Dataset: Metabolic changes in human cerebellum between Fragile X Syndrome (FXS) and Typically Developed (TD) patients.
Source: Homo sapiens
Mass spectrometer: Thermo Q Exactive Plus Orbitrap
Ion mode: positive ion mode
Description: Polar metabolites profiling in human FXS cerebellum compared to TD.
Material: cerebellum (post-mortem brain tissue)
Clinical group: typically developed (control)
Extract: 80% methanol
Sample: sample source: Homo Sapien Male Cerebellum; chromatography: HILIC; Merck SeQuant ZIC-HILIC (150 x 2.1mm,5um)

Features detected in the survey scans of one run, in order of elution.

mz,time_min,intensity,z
544.339,2.23,3.5e4,-
258.206,2.23,3.5e4,-
317.189,2.23,3.4e4,-
533.540,2.23,3.1e4,-
555.292,2.23,3.0e4,-
416.285,2.23,2.8e4,-
332.331,2.23,2.2e4,-
137.046,2.23,2.1e4,-
200.128,2.23,2.0e4,-
352.233,2.25,7.9e4,-
372.258,2.25,6.9e4,-
281.196,2.25,6.4e4,-
216.196,2.25,5.4e4,-
162.112,2.25,5.1e4,-
237.170,2.25,4.9e4,-
124.087,2.25,4.1e4,-
454.293,2.25,3.5e4,-
400.305,2.25,3.0e4,-
364.233,2.25,3.0e4,-
286.212,2.25,2.9e4,-
235.080,2.25,2.8e4,-
410.275,2.25,2.8e4,-
318.191,2.25,2.5e4,-
328.233,2.27,7.3e4,-
313.154,2.27,4.3e4,-
272.258,2.27,4.3e4,-
311.206,2.27,3.3e4,-
494.324,2.27,3.2e4,-
150.091,2.27,2.7e4,-
853.803,2.27,2.5e4,-
216.123,2.27,2.5e4,-
176.143,2.27,2.5e4,-
233.915,2.30,2.1e5,-
235.913,2.30,2.1e5,-
360.201,2.30,5.8e4,-
185.201,2.30,4.6e4,-
183.102,2.30,2.6e4,-
760.219,2.30,2.6e4,-
577.468,2.30,2.3e4,-
267.180,2.32,8.5e4,-
358.243,2.32,7.0e4,-
284.206,2.32,3.5e4,-
476.306,2.32,3.3e4,-
206.083,2.32,3.1e4,-
134.081,2.32,3.1e4,-
181.122,2.32,2.8e4,-
117.066,2.32,2.3e4,-
433.255,2.32,2.1e4,-
146.118,2.32,1.9e4,-
193.144,2.35,5.8e4,-
468.308,2.35,4.0e4,-
305.153,2.35,3.9e4,-
198.185,2.35,3.8e4,-
350.210,2.35,3.5e4,-
116.962,2.35,2.9e4,-
119.126,2.35,2.0e4,-
133.101,2.35,2.0e4,-
417.314,2.35,1.8e4,-
98.097,2.37,2.0e5,-
223.154,2.37,1.7e5,-
388.254,2.37,8.3e4,-
314.217,2.37,6.5e4,-
432.280,2.37,4.4e4,-
297.191,2.37,3.9e4,-
241.180,2.37,3.9e4,-
113.103,2.37,3.7e4,-
180.175,2.37,3.3e4,-
108.081,2.37,3.2e4,-
489.360,2.37,2.8e4,-
850.784,2.37,2.7e4,-
157.994,2.37,2.0e4,-
343.295,2.40,1.2e5,-
407.232,2.40,5.1e4,-
495.379,2.40,4.9e4,-
450.321,2.40,3.2e4,-
362.174,2.40,2.5e4,-
142.142,2.40,2.4e4,-
825.772,2.40,2.4e4,-
170.154,2.40,2.3e4,-
176.092,2.40,2.3e4,-
153.102,2.40,2.1e4,-
87.045,2.40,1.7e4,-
344.228,2.42,1.2e5,-
253.164,2.42,6.5e4,-
258.170,2.42,2.5e4,-
174.112,2.42,2.5e4,-
669.622,2.42,2.3e4,-
510.436,2.42,2.1e4,-
533.326,2.45,4.0e4,-
126.103,2.45,2.7e4,-
182.009,2.45,2.3e4,-
283.175,2.47,5.7e4,-
89.073,2.47,2.7e4,-
184.060,2.49,1.9e5,-
212.164,2.49,1.6e5,-
230.175,2.49,1.3e5,-
300.202,2.49,1.1e5,-
216.069,2.49,9.5e4,-
209.138,2.49,9.2e4,-
215.978,2.49,5.5e4,-
